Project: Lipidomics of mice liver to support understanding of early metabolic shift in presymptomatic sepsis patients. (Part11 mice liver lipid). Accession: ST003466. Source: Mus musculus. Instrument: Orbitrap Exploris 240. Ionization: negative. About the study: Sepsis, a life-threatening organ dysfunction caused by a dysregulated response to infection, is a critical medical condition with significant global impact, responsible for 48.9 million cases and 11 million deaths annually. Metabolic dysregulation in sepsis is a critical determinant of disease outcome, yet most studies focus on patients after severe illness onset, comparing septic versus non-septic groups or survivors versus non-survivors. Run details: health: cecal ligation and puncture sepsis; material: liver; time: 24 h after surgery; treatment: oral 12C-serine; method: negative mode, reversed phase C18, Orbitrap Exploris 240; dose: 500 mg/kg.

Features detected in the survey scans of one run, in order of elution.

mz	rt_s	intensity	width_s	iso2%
784.829	1259	1.2e5	10	-
867.808	1259	1.2e5	8	-
778.814	1259	1.0e5	7	-
639.856	1259	1.0e5	12	-
284.925	1259	8.9e4	6	-
856.766	1259	8.3e4	8	-
376.952	1259	8.0e4	14	-
475.886	1259	7.7e4	64	-
924.750	1259	6.3e4	3	-
528.852	1259	5.8e4	44	-
624.861	1260	2.0e5	5	-
716.841	1260	2.0e5	6	-
643.851	1260	1.8e5	5	-
760.835	1260	1.6e5	7	-
556.874	1260	1.4e5	7	-
571.868	1260	1.3e5	12	-
800.803	1260	1.3e5	4	-
692.848	1260	1.2e5	4	-
828.823	1260	1.2e5	6	-
908.777	1260	1.1e5	9	-
707.844	1260	1.1e5	12	-
379.931	1260	1.0e5	4	-
983.787	1260	9.4e4	5	-
420.899	1260	9.1e4	6	-
553.874	1260	8.0e4	79	-
488.886	1260	7.9e4	5	-
354.909	1260	7.9e4	4	-
863.786	1260	7.0e4	4	-
664.828	1260	6.5e4	5	-
558.871	1260	5.8e4	4	-
918.806	1261	2.8e5	5	29
870.804	1261	2.0e5	6	-
439.888	1261	2.0e5	7	-
906.840	1261	1.9e5	5	-
594.842	1261	1.8e5	52	-
852.816	1261	1.6e5	5	-
757.832	1261	1.6e5	3	-
201.071	1261	1.5e5	6	-
986.793	1261	1.5e5	6	-
648.853	1261	1.5e5	12	-
